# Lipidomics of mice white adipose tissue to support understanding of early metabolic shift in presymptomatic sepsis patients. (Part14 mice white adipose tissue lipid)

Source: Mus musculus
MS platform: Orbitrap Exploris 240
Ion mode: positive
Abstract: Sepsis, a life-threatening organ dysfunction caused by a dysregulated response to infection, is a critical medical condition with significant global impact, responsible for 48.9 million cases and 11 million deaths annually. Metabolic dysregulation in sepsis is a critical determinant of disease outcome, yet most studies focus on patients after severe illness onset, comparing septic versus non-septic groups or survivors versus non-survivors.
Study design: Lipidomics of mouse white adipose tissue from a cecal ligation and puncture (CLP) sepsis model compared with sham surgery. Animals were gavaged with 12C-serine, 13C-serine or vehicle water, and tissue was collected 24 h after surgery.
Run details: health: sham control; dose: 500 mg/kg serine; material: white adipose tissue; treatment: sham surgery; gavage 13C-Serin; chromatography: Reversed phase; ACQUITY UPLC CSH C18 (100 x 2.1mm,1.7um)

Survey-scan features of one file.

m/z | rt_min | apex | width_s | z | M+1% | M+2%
692.430 | 13.09 | 4.7e5 | 6 | 1 | 57 | -
331.284 | 13.09 | 4.5e5 | 4 | - | - | -
1269.974 | 13.09 | 4.5e5 | 5 | - | - | -
1204.050 | 13.09 | 4.3e5 | 3 | - | - | -
967.317 | 13.09 | 3.4e5 | 5 | - | - | -
1192.316 | 13.11 | 2.2e6 | 11 | - | - | -
1256.187 | 13.11 | 1.2e6 | 4 | 1 | 84 | 44
1000.289 | 13.11 | 1.2e6 | 7 | - | - | -
683.483 | 13.11 | 8.9e5 | 6 | 1 | 45 | -
1310.250 | 13.11 | 8.3e5 | 4 | 1 | 108 | -
1254.189 | 13.11 | 7.3e5 | 6 | - | - | -
952.262 | 13.11 | 5.8e5 | 3 | - | - | -
773.654 | 13.11 | 5.8e5 | 4 | - | - | -
1118.224 | 13.11 | 5.4e5 | 4 | 1 | 100 | -
712.587 | 13.11 | 5.2e5 | 4 | - | - | -
811.599 | 13.11 | 5.1e5 | 6 | - | - | -
1002.284 | 13.11 | 5.1e5 | 5 | - | - | -
1223.327 | 13.11 | 4.8e5 | 3 | 1 | 60 | -
468.389 | 13.11 | 4.3e5 | 9 | - | - | -
662.494 | 13.11 | 4.2e5 | 6 | - | - | -
673.455 | 13.11 | 3.9e5 | 5 | - | - | -
274.274 | 13.11 | 3.7e5 | 8 | - | - | -
968.315 | 13.11 | 3.4e5 | 6 | - | - | -
836.613 | 13.11 | 3.4e5 | 5 | - | - | -
440.358 | 13.11 | 3.3e5 | 8 | - | - | -
704.212 | 13.11 | 3.3e5 | 5 | - | - | -
834.257 | 13.12 | 2.0e6 | 5 | 1 | 68 | 53
786.602 | 13.12 | 1.0e6 | 6 | - | - | -
1255.190 | 13.12 | 9.5e5 | 7 | - | - | -
681.483 | 13.12 | 9.2e5 | 7 | - | - | -
1060.257 | 13.12 | 8.5e5 | 7 | 1 | 70 | -
1058.256 | 13.12 | 8.1e5 | 5 | - | - | -
802.283 | 13.12 | 7.8e5 | 3 | - | - | -
706.484 | 13.12 | 5.0e5 | 6 | - | - | -
764.572 | 13.12 | 3.9e5 | 6 | - | - | -
799.273 | 13.12 | 3.4e5 | 3 | - | - | -
540.447 | 13.12 | 3.4e5 | 8 | - | - | -
236.167 | 13.12 | 3.4e5 | 6 | - | - | -
651.145 | 13.13 | 1.8e6 | 5 | - | - | -
652.146 | 13.13 | 1.4e6 | 5 | - | - | -
653.144 | 13.13 | 9.3e5 | 4 | 1 | 49 | -
778.577 | 13.13 | 9.0e5 | 5 | 1 | 68 | -
389.397 | 13.13 | 6.7e5 | 8 | - | - | -
526.431 | 13.13 | 5.4e5 | 3 | - | - | -
870.311 | 13.13 | 5.1e5 | 4 | - | - | -
438.379 | 13.13 | 4.6e5 | 8 | - | - | -
800.271 | 13.13 | 4.4e5 | 3 | - | - | -
804.283 | 13.13 | 4.1e5 | 3 | - | - | -
761.652 | 13.14 | 1.3e6 | 5 | - | - | -
1234.018 | 13.15 | 3.2e6 | 3 | 1 | 101 | -
1250.281 | 13.16 | 2.3e6 | 3 | - | - | -
840.649 | 13.16 | 1.5e6 | 3 | - | - | -
770.564 | 13.16 | 1.4e6 | 5 | - | - | -
1099.319 | 13.17 | 3.6e6 | 5 | - | - | -
268.978 | 13.17 | 3.5e6 | 4 | - | - | -
285.010 | 13.17 | 3.0e6 | 5 | - | - | -
308.026 | 13.17 | 1.6e6 | 3 | - | - | -
268.581 | 13.17 | 1.6e6 | 5 | - | - | -
762.562 | 13.17 | 1.3e6 | 6 | - | - | -
268.572 | 13.17 | 1.2e6 | 5 | - | - | -
268.830 | 13.17 | 1.2e6 | 3 | - | - | -
1098.320 | 13.17 | 1.0e6 | 5 | - | - | -
1075.429 | 13.18 | 3.1e6 | 3 | - | - | -
1073.113 | 13.18 | 3.1e6 | 3 | - | - | -
225.043 | 13.18 | 2.2e6 | 3 | - | - | -
429.088 | 13.18 | 2.2e6 | 3 | - | - | -
1057.285 | 13.18 | 2.0e6 | 3 | - | - | -
768.553 | 13.18 | 1.9e6 | 6 | - | - | -
371.101 | 13.18 | 1.8e6 | 5 | - | - | -
268.331 | 13.18 | 1.7e6 | 4 | - | - | -
268.081 | 13.18 | 1.7e6 | 4 | - | - | -
752.557 | 13.18 | 1.6e6 | 6 | - | - | -
227.451 | 13.18 | 1.4e6 | 5 | - | - | -
1086.321 | 13.18 | 1.2e6 | 5 | 1 | 105 | -
223.064 | 13.18 | 1.1e6 | 3 | - | - | -
799.962 | 13.18 | 9.9e5 | 6 | - | - | -
268.073 | 13.18 | 9.8e5 | 4 | - | - | -
341.018 | 13.18 | 7.7e5 | 4 | - | - | -
1134.255 | 13.19 | 4.2e6 | 10 | - | - | -
360.363 | 13.19 | 1.6e6 | 12 | - | - | -
268.323 | 13.19 | 1.2e6 | 3 | - | - | -
445.120 | 13.19 | 1.2e6 | 5 | - | - | -
723.532 | 13.19 | 1.0e6 | 27 | - | - | -
787.078 | 13.19 | 8.4e5 | 11 | - | - | -
1013.266 | 13.20 | 3.9e6 | 5 | 1 | 81 | 51
1012.266 | 13.20 | 3.5e6 | 4 | - | - | -
596.597 | 13.20 | 2.0e6 | 5 | - | - | -
1026.282 | 13.20 | 1.8e6 | 10 | - | - | -
592.566 | 13.20 | 1.7e6 | 4 | - | - | -
745.548 | 13.20 | 1.2e6 | 8 | - | - | -
772.585 | 13.21 | 2.4e6 | 5 | 1 | 41 | -
1027.283 | 13.21 | 2.1e6 | 10 | 1 | 85 | -
739.546 | 13.21 | 1.5e6 | 7 | - | - | -
650.571 | 13.21 | 1.3e6 | 3 | - | - | -
825.355 | 13.21 | 1.2e6 | 5 | - | - | -
703.482 | 13.22 | 2.3e6 | 6 | - | - | -
876.305 | 13.22 | 2.1e6 | 4 | - | - | -
818.273 | 13.22 | 1.1e6 | 4 | - | - | -
781.703 | 13.22 | 1.1e6 | 5 | - | - | -
624.237 | 13.23 | 3.0e6 | 4 | 1 | 63 | 39
692.618 | 13.23 | 2.2e6 | 5 | - | - | -
834.256 | 13.23 | 1.9e6 | 3 | 1 | 83 | 75
846.629 | 13.23 | 9.9e5 | 5 | - | - | -
776.073 | 13.23 | 7.7e5 | 4 | - | - | -
865.634 | 13.23 | 6.9e5 | 3 | - | - | -
799.669 | 13.24 | 4.6e6 | 5 | 1 | 55 | -
1106.171 | 13.24 | 1.3e6 | 3 | - | - | -
702.568 | 13.24 | 1.3e6 | 3 | - | - | -
803.592 | 13.24 | 1.1e6 | 7 | - | - | -
750.557 | 13.24 | 9.0e5 | 10 | - | - | -
794.458 | 13.24 | 8.1e5 | 4 | - | - | -
816.099 | 13.24 | 8.0e5 | 7 | - | - | -
794.587 | 13.24 | 6.8e5 | 8 | - | - | -
783.578 | 13.24 | 5.6e5 | 8 | - | - | -
1161.233 | 13.26 | 1.4e6 | 3 | - | - | -
1160.232 | 13.26 | 1.2e6 | 3 | - | - | -
696.651 | 13.26 | 1.1e6 | 5 | - | - | -
823.478 | 13.26 | 1.0e6 | 5 | - | - | -
797.586 | 13.26 | 8.9e5 | 3 | 2 | 95 | -
801.590 | 13.26 | 8.6e5 | 10 | - | - | -
792.586 | 13.26 | 7.5e5 | 5 | - | - | -
788.704 | 13.26 | 7.4e5 | 3 | - | - | -
827.108 | 13.26 | 6.7e5 | 8 | - | - | -
754.889 | 13.26 | 5.9e5 | 7 | - | - | -
792.460 | 13.26 | 5.9e5 | 5 | - | - | -
740.548 | 13.26 | 5.6e5 | 5 | - | - | -
839.744 | 13.26 | 5.1e5 | 8 | - | - | -
790.583 | 13.27 | 1.4e6 | 12 | - | - | -
796.585 | 13.27 | 1.0e6 | 5 | - | - | -
823.606 | 13.27 | 8.6e5 | 6 | - | - | -
766.234 | 13.27 | 8.3e5 | 7 | 3 | 118 | -
813.684 | 13.27 | 7.6e5 | 4 | - | - | -
810.600 | 13.27 | 7.5e5 | 10 | - | - | -
779.241 | 13.27 | 6.7e5 | 8 | 3 | 118 | -
795.635 | 13.27 | 6.4e5 | 3 | - | - | -
1106.262 | 13.27 | 6.3e5 | 3 | - | - | -
894.658 | 13.27 | 5.3e5 | 7 | - | - | -
779.130 | 13.27 | 5.0e5 | 5 | - | - | -
1140.344 | 13.27 | 3.5e5 | 5 | - | - | -
831.695 | 13.28 | 2.2e6 | 5 | 1 | 47 | 17
1296.343 | 13.28 | 1.3e6 | 4 | - | - | -
761.560 | 13.28 | 1.2e6 | 7 | - | - | -
783.910 | 13.28 | 9.1e5 | 6 | - | - | -
861.631 | 13.28 | 8.8e5 | 4 | - | - | -
805.215 | 13.28 | 8.1e5 | 3 | - | - | -
389.397 | 13.28 | 8.1e5 | 15 | - | - | -
828.984 | 13.28 | 7.2e5 | 5 | - | - | -
812.349 | 13.28 | 6.3e5 | 5 | - | - | -
792.210 | 13.28 | 5.6e5 | 3 | - | - | -
830.486 | 13.28 | 5.0e5 | 5 | - | - | -
770.691 | 13.28 | 4.6e5 | 3 | - | - | -
875.646 | 13.28 | 4.4e5 | 12 | - | - | -
823.228 | 13.28 | 4.4e5 | 4 | - | - | -
819.977 | 13.28 | 4.2e5 | 3 | - | - | -
1297.343 | 13.29 | 1.7e6 | 4 | 1 | 101 | 83
785.581 | 13.29 | 1.5e6 | 5 | - | - | -
1223.326 | 13.29 | 1.1e6 | 3 | 1 | 101 | 62
777.573 | 13.29 | 1.1e6 | 8 | - | - | -
805.091 | 13.29 | 9.6e5 | 6 | - | - | -
782.354 | 13.29 | 7.9e5 | 5 | - | - | -
769.234 | 13.29 | 6.8e5 | 5 | - | - | -
785.464 | 13.29 | 6.7e5 | 5 | - | - | -
780.685 | 13.29 | 6.5e5 | 5 | - | - | -
774.457 | 13.29 | 6.4e5 | 4 | - | - | -
780.574 | 13.29 | 6.3e5 | 4 | 3 | 98 | -
810.473 | 13.29 | 6.3e5 | 5 | - | - | -
822.604 | 13.29 | 6.1e5 | 6 | - | - | -
751.558 | 13.29 | 5.8e5 | 8 | - | - | -
837.741 | 13.29 | 5.7e5 | 5 | - | - | -
787.245 | 13.29 | 5.4e5 | 5 | - | - | -
787.135 | 13.29 | 5.3e5 | 6 | - | - | -
927.491 | 13.29 | 5.1e5 | 8 | - | - | -
776.617 | 13.29 | 4.7e5 | 3 | - | - | -
496.421 | 13.29 | 3.8e5 | 12 | - | - | -
1125.833 | 13.29 | 3.7e5 | 5 | - | - | -
1222.326 | 13.30 | 9.0e5 | 5 | - | - | -
811.602 | 13.30 | 7.9e5 | 9 | - | - | -
788.577 | 13.30 | 7.9e5 | 8 | - | - | -
823.356 | 13.30 | 7.6e5 | 4 | - | - | -
826.859 | 13.30 | 7.2e5 | 7 | - | - | -
890.653 | 13.30 | 6.8e5 | 6 | - | - | -
805.677 | 13.30 | 6.8e5 | 3 | - | - | -
824.981 | 13.30 | 6.5e5 | 8 | - | - | -
798.590 | 13.30 | 6.2e5 | 9 | - | - | -
869.646 | 13.30 | 5.3e5 | 5 | - | - | -
828.859 | 13.30 | 5.1e5 | 5 | - | - | -
759.672 | 13.30 | 4.9e5 | 6 | - | - | -
776.014 | 13.30 | 4.9e5 | 5 | - | - | -
754.779 | 13.30 | 4.4e5 | 5 | - | - | -
841.617 | 13.31 | 8.1e5 | 6 | - | - | -
806.597 | 13.31 | 7.9e5 | 8 | 2 | 112 | -
771.123 | 13.31 | 6.2e5 | 5 | - | - | -
784.019 | 13.31 | 5.8e5 | 3 | - | - | -
779.020 | 13.31 | 5.4e5 | 3 | - | - | -
762.896 | 13.31 | 5.3e5 | 3 | - | - | -
813.975 | 13.31 | 5.1e5 | 6 | - | - | -
803.093 | 13.31 | 5.0e5 | 8 | - | - | -
950.706 | 13.31 | 4.9e5 | 10 | - | - | -
787.360 | 13.31 | 4.7e5 | 6 | - | - | -
800.141 | 13.31 | 4.5e5 | 5 | - | - | -
798.477 | 13.31 | 4.5e5 | 4 | - | - | -
756.445 | 13.31 | 4.1e5 | 5 | - | - | -
789.024 | 13.31 | 3.7e5 | 6 | - | - | -
667.528 | 13.32 | 3.5e6 | 8 | 1 | 45 | -
683.501 | 13.32 | 1.6e6 | 8 | - | - | -
795.588 | 13.32 | 8.2e5 | 7 | - | - | -
690.603 | 13.32 | 7.3e5 | 4 | - | - | -
788.694 | 13.32 | 7.0e5 | 5 | - | - | -
704.619 | 13.32 | 5.9e5 | 8 | - | - | -
766.120 | 13.32 | 5.5e5 | 5 | - | - | -
772.680 | 13.32 | 5.2e5 | 3 | - | - | -
770.901 | 13.32 | 4.4e5 | 3 | - | - | -
791.917 | 13.32 | 4.1e5 | 4 | - | - | -
793.589 | 13.33 | 8.6e5 | 9 | - | - | -
644.598 | 13.33 | 7.8e5 | 3 | - | - | -
982.258 | 13.33 | 5.6e5 | 3 | - | - | -
758.006 | 13.33 | 5.6e5 | 5 | - | - | -
790.465 | 13.33 | 5.3e5 | 6 | - | - | -
1183.875 | 13.33 | 4.5e5 | 4 | - | - | -
1254.189 | 13.33 | 4.1e5 | 11 | 1 | 107 | -
861.134 | 13.33 | 3.5e5 | 9 | - | - | -
605.585 | 13.34 | 1.1e6 | 4 | - | - | -
764.572 | 13.34 | 9.1e5 | 21 | - | - | -
850.626 | 13.34 | 7.6e5 | 8 | - | - | -
691.528 | 13.34 | 6.0e5 | 3 | - | - | -
832.363 | 13.34 | 5.7e5 | 6 | - | - | -
1116.350 | 13.34 | 5.2e5 | 9 | - | - | -
570.547 | 13.34 | 5.2e5 | 3 | - | - | -
1312.250 | 13.34 | 5.1e5 | 11 | - | - | -
825.940 | 13.34 | 5.0e5 | 6 | - | - | -
1198.635 | 13.34 | 4.6e5 | 5 | - | - | -
792.028 | 13.34 | 4.4e5 | 7 | - | - | -
951.112 | 13.34 | 4.4e5 | 6 | - | - | -
815.599 | 13.34 | 4.3e5 | 4 | - | - | -
787.025 | 13.34 | 4.3e5 | 4 | - | - | -
857.634 | 13.34 | 4.3e5 | 9 | - | - | -
820.938 | 13.34 | 4.1e5 | 4 | - | - | -
565.567 | 13.35 | 2.9e6 | 4 | 1 | 39 | -
638.656 | 13.35 | 2.3e6 | 5 | 1 | 52 | -
603.496 | 13.35 | 1.9e6 | 3 | 1 | 39 | -
892.299 | 13.35 | 1.7e6 | 4 | 1 | 75 | 75
964.301 | 13.35 | 1.2e6 | 3 | 1 | 91 | -
686.573 | 13.35 | 9.1e5 | 4 | - | - | -
852.255 | 13.35 | 6.9e5 | 6 | - | - | -
804.928 | 13.35 | 6.8e5 | 5 | - | - | -
801.473 | 13.35 | 5.4e5 | 5 | - | - | -
1236.261 | 13.35 | 5.1e5 | 12 | 1 | 113 | -
974.125 | 13.35 | 4.5e5 | 6 | - | - | -
788.640 | 13.35 | 4.5e5 | 3 | - | - | -
811.264 | 13.35 | 4.4e5 | 5 | - | - | -
793.697 | 13.35 | 4.4e5 | 6 | - | - | -
808.263 | 13.35 | 4.3e5 | 5 | - | - | -
759.452 | 13.35 | 4.3e5 | 5 | - | - | -
587.549 | 13.35 | 4.3e5 | 3 | - | - | -
772.459 | 13.35 | 4.2e5 | 5 | - | - | -
764.343 | 13.35 | 3.8e5 | 5 | - | - | -
717.541 | 13.35 | 3.7e5 | 5 | - | - | -
816.045 | 13.35 | 3.5e5 | 3 | - | - | -
798.368 | 13.35 | 3.3e5 | 8 | - | - | -
829.679 | 13.36 | 3.5e6 | 4 | 1 | 48 | -
598.541 | 13.36 | 1.6e6 | 3 | 1 | 34 | -
775.574 | 13.36 | 9.8e5 | 5 | - | - | -
1027.180 | 13.36 | 9.4e5 | 5 | - | - | -
938.266 | 13.36 | 7.9e5 | 5 | - | - | -
762.562 | 13.36 | 7.6e5 | 3 | - | - | -
777.238 | 13.36 | 7.1e5 | 5 | - | - | -
619.470 | 13.36 | 7.0e5 | 3 | - | - | -
782.132 | 13.36 | 6.7e5 | 4 | - | - | -
937.270 | 13.36 | 6.6e5 | 3 | - | - | -
610.625 | 13.36 | 6.6e5 | 7 | - | - | -
793.474 | 13.36 | 6.5e5 | 5 | - | - | -
777.461 | 13.36 | 6.2e5 | 8 | - | - | -
834.117 | 13.36 | 5.8e5 | 10 | - | - | -
1224.249 | 13.36 | 5.7e5 | 18 | - | - | -
855.879 | 13.36 | 5.4e5 | 5 | - | - | -
985.531 | 13.36 | 5.2e5 | 7 | - | - | -
813.043 | 13.36 | 5.1e5 | 5 | - | - | -
783.691 | 13.36 | 5.0e5 | 5 | - | - | -
806.481 | 13.36 | 4.9e5 | 6 | - | - | -
624.641 | 13.36 | 4.8e5 | 3 | - | - | -
973.721 | 13.36 | 4.7e5 | 8 | - | - | -
1212.897 | 13.36 | 4.5e5 | 6 | - | - | -
1310.253 | 13.36 | 3.9e5 | 8 | 1 | 110 | -
962.715 | 13.36 | 3.6e5 | 8 | - | - | -
1072.234 | 13.38 | 4.4e6 | 5 | 1 | 107 | 89
1197.220 | 13.38 | 3.4e6 | 27 | - | - | -
748.622 | 13.38 | 2.5e6 | 5 | 1 | 42 | 12
1065.133 | 13.38 | 1.4e6 | 5 | - | - | -
1029.177 | 13.38 | 9.8e5 | 5 | 1 | 67 | 33
825.611 | 13.38 | 7.0e5 | 3 | 1 | 75 | -
824.278 | 13.38 | 6.9e5 | 7 | 3 | 153 | -
985.730 | 13.38 | 6.0e5 | 8 | - | - | -
765.576 | 13.38 | 5.6e5 | 13 | - | - | -
904.473 | 13.38 | 4.9e5 | 5 | - | - | -
843.626 | 13.38 | 4.8e5 | 5 | - | - | -
773.587 | 13.38 | 4.1e5 | 4 | - | - | -
805.266 | 13.38 | 4.1e5 | 8 | 3 | 218 | -
833.616 | 13.38 | 3.4e5 | 3 | - | - | -
758.222 | 13.39 | 4.4e6 | 3 | 1 | 69 | 56
1066.134 | 13.39 | 1.7e6 | 5 | 1 | 87 | 56
1195.313 | 13.39 | 1.2e6 | 7 | 1 | 53 | -
1256.188 | 13.39 | 7.7e5 | 10 | 1 | 75 | -
821.651 | 13.39 | 7.4e5 | 5 | 1 | 60 | -
1132.274 | 13.39 | 7.0e5 | 5 | 1 | 89 | -
835.617 | 13.39 | 6.7e5 | 10 | - | - | -
804.489 | 13.39 | 4.7e5 | 12 | - | - | -
1008.746 | 13.39 | 4.2e5 | 5 | - | - | -
815.936 | 13.39 | 4.2e5 | 5 | - | - | -
780.591 | 13.40 | 4.1e6 | 4 | 1 | 51 | 13
1086.250 | 13.40 | 3.6e6 | 5 | 1 | 100 | 99
1051.153 | 13.40 | 2.3e6 | 5 | 1 | 66 | 42
1050.154 | 13.40 | 2.1e6 | 5 | - | - | -
1049.153 | 13.40 | 1.5e6 | 5 | - | - | -
803.668 | 13.40 | 8.3e5 | 3 | - | - | -
1028.180 | 13.40 | 8.0e5 | 5 | - | - | -
684.505 | 13.40 | 7.6e5 | 5 | - | - | -
1200.222 | 13.40 | 6.3e5 | 7 | - | - | -
794.314 | 13.40 | 4.6e5 | 4 | - | - | -
1227.405 | 13.40 | 3.4e5 | 8 | - | - | -
724.536 | 13.40 | 3.4e5 | 10 | - | - | -
1194.221 | 13.41 | 4.1e6 | 23 | 1 | 107 | -
1198.218 | 13.41 | 2.3e6 | 24 | - | - | -
804.593 | 13.41 | 2.0e6 | 5 | 1 | 44 | -
800.268 | 13.41 | 9.3e5 | 3 | - | - | -
801.268 | 13.41 | 7.8e5 | 3 | - | - | -
937.128 | 13.41 | 5.4e5 | 4 | - | - | -
938.127 | 13.41 | 5.1e5 | 5 | - | - | -
1020.758 | 13.41 | 4.6e5 | 5 | - | - | -
1032.167 | 13.41 | 4.3e5 | 6 | - | - | -
785.249 | 13.41 | 4.1e5 | 6 | - | - | -
1011.167 | 13.41 | 4.1e5 | 6 | - | - | -
776.236 | 13.41 | 3.9e5 | 4 | - | - | -
996.939 | 13.41 | 3.7e5 | 5 | - | - | -
997.541 | 13.41 | 3.4e5 | 3 | - | - | -
624.557 | 13.42 | 3.7e6 | 5 | 1 | 42 | -
629.512 | 13.42 | 2.8e6 | 5 | 1 | 46 | -
644.562 | 13.42 | 1.3e6 | 4 | 1 | 47 | -
645.486 | 13.42 | 1.1e6 | 5 | 1 | 49 | -
817.193 | 13.42 | 8.3e5 | 3 | 1 | 80 | 74
627.536 | 13.42 | 7.0e5 | 4 | - | - | -
872.649 | 13.42 | 4.5e5 | 4 | - | - | -
1043.573 | 13.42 | 4.4e5 | 3 | - | - | -
1043.975 | 13.42 | 4.4e5 | 5 | - | - | -
666.606 | 13.42 | 3.7e5 | 3 | - | - | -
649.517 | 13.43 | 1.2e6 | 3 | 1 | 38 | -
665.492 | 13.43 | 6.1e5 | 3 | - | - | -
866.663 | 13.43 | 4.8e5 | 3 | - | - | -
708.512 | 13.44 | 2.2e6 | 21 | - | - | -
774.636 | 13.44 | 1.6e6 | 8 | 1 | 49 | -
970.297 | 13.44 | 1.3e6 | 3 | - | - | -
1222.249 | 13.44 | 6.1e5 | 19 | - | - | -
1055.385 | 13.44 | 4.9e5 | 3 | - | - | -
891.212 | 13.44 | 4.5e5 | 2 | 1 | 76 | 87
652.587 | 13.44 | 4.2e5 | 3 | - | - | -
972.295 | 13.44 | 3.5e5 | 3 | - | - | -
690.567 | 13.45 | 7.7e5 | 4 | - | - | -
685.436 | 13.45 | 7.4e5 | 19 | - | - | -
718.610 | 13.45 | 5.1e5 | 6 | - | - | -
1066.791 | 13.45 | 4.5e5 | 5 | - | - | -
850.272 | 13.46 | 1.9e6 | 6 | 1 | 54 | -
701.409 | 13.46 | 3.9e5 | 13 | - | - | -
368.425 | 13.47 | 7.5e5 | 20 | - | - | -
580.567 | 13.47 | 7.1e5 | 4 | 1 | 53 | -
704.558 | 13.47 | 5.4e5 | 4 | - | - | -
562.556 | 13.47 | 4.4e5 | 3 | - | - | -
602.548 | 13.47 | 3.8e5 | 3 | - | - | -
901.840 | 13.47 | 3.5e5 | 3 | - | - | -
1066.991 | 13.47 | 3.4e5 | 3 | - | - | -
991.186 | 13.48 | 4.6e6 | 4 | 1 | 65 | 35
990.181 | 13.48 | 4.2e6 | 4 | - | - | -
1005.166 | 13.48 | 4.0e6 | 4 | 1 | 94 | 92
967.212 | 13.48 | 3.9e6 | 4 | 1 | 88 | 83
989.188 | 13.48 | 3.6e6 | 4 | - | - | -
1162.283 | 13.48 | 1.5e6 | 4 | 1 | 112 | -
1176.291 | 13.48 | 1.4e6 | 8 | 1 | 102 | 88
1011.251 | 13.48 | 1.1e6 | 3 | - | - | -
877.161 | 13.48 | 1.0e6 | 4 | - | - | -
1010.250 | 13.48 | 1.0e6 | 4 | - | - | -
1140.212 | 13.48 | 6.7e5 | 3 | 1 | 85 | 77
1166.282 | 13.48 | 6.0e5 | 11 | - | - | -
1078.601 | 13.48 | 5.0e5 | 5 | - | - | -
1101.819 | 13.48 | 4.8e5 | 4 | - | - | -
1090.206 | 13.48 | 4.5e5 | 3 | - | - | -
1090.008 | 13.48 | 3.7e5 | 4 | - | - | -
792.306 | 13.48 | 3.6e5 | 5 | - | - | -
1148.253 | 13.48 | 3.5e5 | 3 | - | - | -
1329.225 | 13.48 | 3.4e5 | 4 | - | - | -
1118.222 | 13.49 | 1.4e6 | 5 | 1 | 99 | 100
1084.344 | 13.49 | 1.0e6 | 4 | 1 | 91 | 92
1175.283 | 13.49 | 9.2e5 | 5 | - | - | -
802.248 | 13.49 | 6.3e5 | 3 | 1 | 77 | 93
950.204 | 13.49 | 5.8e5 | 5 | 1 | 88 | -
1174.286 | 13.49 | 5.7e5 | 7 | - | - | -
1344.240 | 13.49 | 5.2e5 | 7 | - | - | -
1155.183 | 13.49 | 4.8e5 | 3 | 1 | 97 | 98
850.670 | 13.49 | 4.4e5 | 5 | - | - | -
684.203 | 13.49 | 3.7e5 | 12 | - | - | -
548.504 | 13.50 | 1.3e6 | 5 | 1 | 39 | -
824.653 | 13.50 | 1.1e6 | 5 | 1 | 41 | -
782.608 | 13.50 | 3.9e5 | 3 | - | - | -
